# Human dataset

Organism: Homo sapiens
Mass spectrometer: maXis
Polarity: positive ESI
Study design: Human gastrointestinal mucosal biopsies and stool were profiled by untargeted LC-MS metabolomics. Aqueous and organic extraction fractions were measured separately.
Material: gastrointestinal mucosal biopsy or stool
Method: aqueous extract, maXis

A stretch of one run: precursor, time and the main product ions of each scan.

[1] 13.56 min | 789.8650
    Peak m/z          int
-------------------------
    175.1293           18
    247.8284           10
    454.2797           14
    486.2751           11
    562.6738           10
    605.5431           14
    606.5491           12
    635.4031           10
    683.4127           11
    714.4845           10
    732.1428           11
    761.1054           12
    786.1862           10
    786.5356           16
    787.0377           23
    787.5321           20
    788.0144           18
    789.8630          100

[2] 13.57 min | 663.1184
    Peak m/z          int
-------------------------
    108.0848           21
    117.0913           21
    157.1221           12
    166.1254           11
    233.1744           12
    313.1987           13
    362.2174           12
    371.2326           13
    406.3573           11
    429.2751           11
    431.2740           12
    446.2853           12
    447.2812           12
    494.4929           11
    622.0244           18
    628.4190           14
    645.9080           16
    663.1137          100

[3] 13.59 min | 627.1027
    Peak m/z          int
-------------------------
     99.0826           36
    117.0918           52
    175.1341           39
    233.1737           36
    380.2403           34
    381.2324           35
    389.2504           36
    409.2690           38
    429.2790           56
    438.7882           34
    447.2924           74
    505.3368           87
    563.3637           39
    621.4127           62
    623.6552           43
    624.0325          100
    624.4150           33
    625.1011           35

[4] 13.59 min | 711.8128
    Peak m/z          int
-------------------------
    157.1180            8
    166.1357            7
    186.1339            6
    223.1450            7
    311.2148            6
    333.1900            6
    389.2422           11
    417.2644            6
    447.2898           10
    511.3457            6
    518.3274            6
    559.3457            6
    658.4286            7
    692.4963            7
    693.2314            6
    695.4421            6
    708.2176            9
    711.8085          100

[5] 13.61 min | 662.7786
    Peak m/z          int
-------------------------
    175.1309           10
    223.1124            6
    233.1747            6
    371.2331            7
    382.2272            6
    387.2323            6
    389.2481            7
    446.2713           10
    447.2897           15
    563.3652            8
    564.3868            7
    607.4037            6
    619.4096            6
    625.3676            6
    660.1796            8
    660.6937           11
    660.9215            9
    662.7775          100

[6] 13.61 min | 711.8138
    Peak m/z          int
-------------------------
    165.1010            3
    175.1363            4
    311.1939            3
    344.2278            4
    387.2401            6
    424.2766            4
    433.2735            5
    447.3046            4
    448.2871            5
    449.2691            5
    485.3121            4
    505.3443            4
    563.3757            5
    565.3622            4
    574.3755            3
    695.4681            4
    709.4440            5
    711.8096          100

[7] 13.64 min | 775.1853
    Peak m/z          int
-------------------------
    117.0902            8
    125.0863            8
    146.0940           10
    175.1306           15
    224.1452            7
    405.9300            6
    438.2832            7
    496.8317            9
    523.2944            7
    605.5071           11
    621.4229            8
    697.1290            6
    726.8174            7
    743.4748            7
    772.9783           10
    773.4708            9
    773.5070            9
    775.1841          100

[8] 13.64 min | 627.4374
    Peak m/z          int
-------------------------
    117.0896           28
    215.1379           35
    233.1723           42
    371.2389           38
    389.2489           33
    438.2776           30
    447.2901           83
    466.7870           29
    467.3049           65
    467.8200           29
    505.3402           38
    525.8524           28
    563.3718           31
    564.3808           35
    624.0319          100
    624.4156           30
    624.7468           52
    625.0856           30

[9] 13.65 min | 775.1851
    Peak m/z          int
-------------------------
    117.0931            9
    145.0998            7
    157.0981           11
    278.9279            7
    447.2838            9
    521.5840            7
    605.4973           10
    606.5107            8
    646.6297            7
    679.4429            9
    701.9401            7
    711.4791           11
    716.8313            9
    717.1251           11
    721.8207            9
    740.6557            7
    742.2924            8
    775.1838          100

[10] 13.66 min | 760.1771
    Peak m/z          int
-------------------------
    117.0911            7
    137.1070            8
    161.1183            6
    186.1207            8
    197.0764            5
    197.1183            6
    233.1734            6
    389.2438           10
    403.2325            6
    505.3423            7
    561.3578            6
    665.9215            5
    668.4263            5
    676.8382            5
    690.1003            5
    711.7499            5
    757.8883            5
    760.1741          100

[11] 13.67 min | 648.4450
    Peak m/z          int
-------------------------
    108.0842            8
    157.1180            6
    186.1202            6
    197.1211            5
    233.1733            9
    255.1527            6
    262.1373            5
    317.2016            5
    438.2856            7
    447.2897           14
    448.2970            6
    487.3280            5
    505.3284            8
    551.3638            5
    563.3624            5
    621.4061            7
    629.0932            6
    648.4377          100

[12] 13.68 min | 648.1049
    Peak m/z          int
-------------------------
    108.0870            6
    117.0933            5
    166.1244            6
    284.8083            6
    331.2096            4
    332.2124            4
    351.1412            4
    351.2223            6
    409.2603            5
    429.2741            5
    438.7941            5
    447.2905            9
    487.3269            8
    505.3301            5
    545.3792            5
    563.3669            6
    585.3815            5
    648.1036          100
